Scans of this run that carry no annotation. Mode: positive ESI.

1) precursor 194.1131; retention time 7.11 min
strong (>30%): 116.967 135.049 135.926 156.960 171.945 174.967 176.951

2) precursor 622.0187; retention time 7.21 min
strong (>30%): 246.915 267.941 282.969 289.940 290.927 314.842 331.956 333.947 349.962 411.984 413.980 455.988 477.988 494.006 540.016 541.055 561.751 566.960

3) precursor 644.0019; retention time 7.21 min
strong (>30%): 101.101 274.907 365.153 368.823 392.819 464.770 495.734 497.812 501.727 542.013 553.780 554.757 569.718 572.742 610.163 624.201
medium (5-30%): 551.149

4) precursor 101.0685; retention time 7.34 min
strong (>30%): 101.069
medium (5-30%): 84.944

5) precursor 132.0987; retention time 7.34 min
strong (>30%): 86.095 132.100
medium (5-30%): 100.011 113.963 116.970
weak (<5%): 111.117

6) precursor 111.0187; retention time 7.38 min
strong (>30%): 99.510 108.514
medium (5-30%): 99.015 100.508 108.537

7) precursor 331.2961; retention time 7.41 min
strong (>30%): 331.298
medium (5-30%): 97.028 99.084 149.062 206.998 285.259 287.786 294.877 304.898 313.200 313.290 329.154 329.195 329.244
weak (<5%): 295.147

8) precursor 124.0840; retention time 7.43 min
strong (>30%): 124.085
medium (5-30%): 123.092 124.037

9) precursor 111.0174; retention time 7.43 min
strong (>30%): 95.059

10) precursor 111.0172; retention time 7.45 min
strong (>30%): 88.002 98.960 104.954

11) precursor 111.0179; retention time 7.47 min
strong (>30%): 106.012
medium (5-30%): 100.010

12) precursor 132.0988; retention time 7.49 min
strong (>30%): 100.015 113.961 132.101
medium (5-30%): 86.093 97.007 111.018 118.965 124.959

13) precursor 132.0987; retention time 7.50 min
strong (>30%): 86.097 132.102
medium (5-30%): 98.964 109.013 111.017

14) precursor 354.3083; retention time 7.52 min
strong (>30%): 95.014 215.005 220.929 222.905 229.198 277.297 328.892 331.312 332.315 352.196
medium (5-30%): 122.097 197.015

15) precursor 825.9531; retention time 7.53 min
strong (>30%): 825.965
medium (5-30%): 149.034 262.903 385.048 398.822 418.196 450.810 554.733 591.799 614.620 626.699 674.670 682.672 690.016 717.574 720.662 782.755 788.463

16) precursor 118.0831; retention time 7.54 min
strong (>30%): 118.086
medium (5-30%): 117.058 118.029 118.109

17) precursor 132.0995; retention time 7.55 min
strong (>30%): 86.094 98.962 112.016 132.101
medium (5-30%): 111.148

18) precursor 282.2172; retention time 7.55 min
strong (>30%): 129.092 241.133 264.907

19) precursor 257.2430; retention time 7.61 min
strong (>30%): 257.243
medium (5-30%): 107.084 125.094 167.142 192.873 226.129 239.893 251.908
weak (<5%): 211.964

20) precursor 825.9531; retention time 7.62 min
strong (>30%): 339.909 693.948 825.965
medium (5-30%): 217.114 232.920 272.927 310.271 402.881 582.932 583.931 594.434 610.740 615.214 680.715 695.365 714.178 734.697 823.051

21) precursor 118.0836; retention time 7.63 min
strong (>30%): 118.086
medium (5-30%): 100.959 102.956

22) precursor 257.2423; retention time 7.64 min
strong (>30%): 257.244
medium (5-30%): 199.899 235.900 239.242 248.938 251.900

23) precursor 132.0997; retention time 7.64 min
strong (>30%): 86.094 112.016 113.981 120.026
medium (5-30%): 116.965 117.962

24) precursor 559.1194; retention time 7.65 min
strong (>30%): 347.064 532.796 559.126
medium (5-30%): 182.899 270.108 278.246 380.827 388.832 417.082 421.161 432.797 496.781

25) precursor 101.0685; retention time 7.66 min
strong (>30%): 79.020 101.068

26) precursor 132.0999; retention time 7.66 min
strong (>30%): 86.099 110.011 132.103
medium (5-30%): 118.961

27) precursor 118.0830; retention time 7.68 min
strong (>30%): 102.849

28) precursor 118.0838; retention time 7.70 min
strong (>30%): 118.085
medium (5-30%): 109.016

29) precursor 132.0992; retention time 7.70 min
strong (>30%): 86.094 132.100
medium (5-30%): 85.027 100.013 112.015 112.967 115.962 116.970 128.964

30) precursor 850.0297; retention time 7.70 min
strong (>30%): 790.982 807.998
medium (5-30%): 232.926 339.935 357.172 360.923 380.988 483.937 526.854 576.603 602.462 675.970 676.010 677.759 724.707 809.014 848.010
weak (<5%): 706.735

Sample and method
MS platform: maXis
Run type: pooled QC
Method: C18 reverse phase, ESI positive, maXis
Study: Shiseido skin samples
Repository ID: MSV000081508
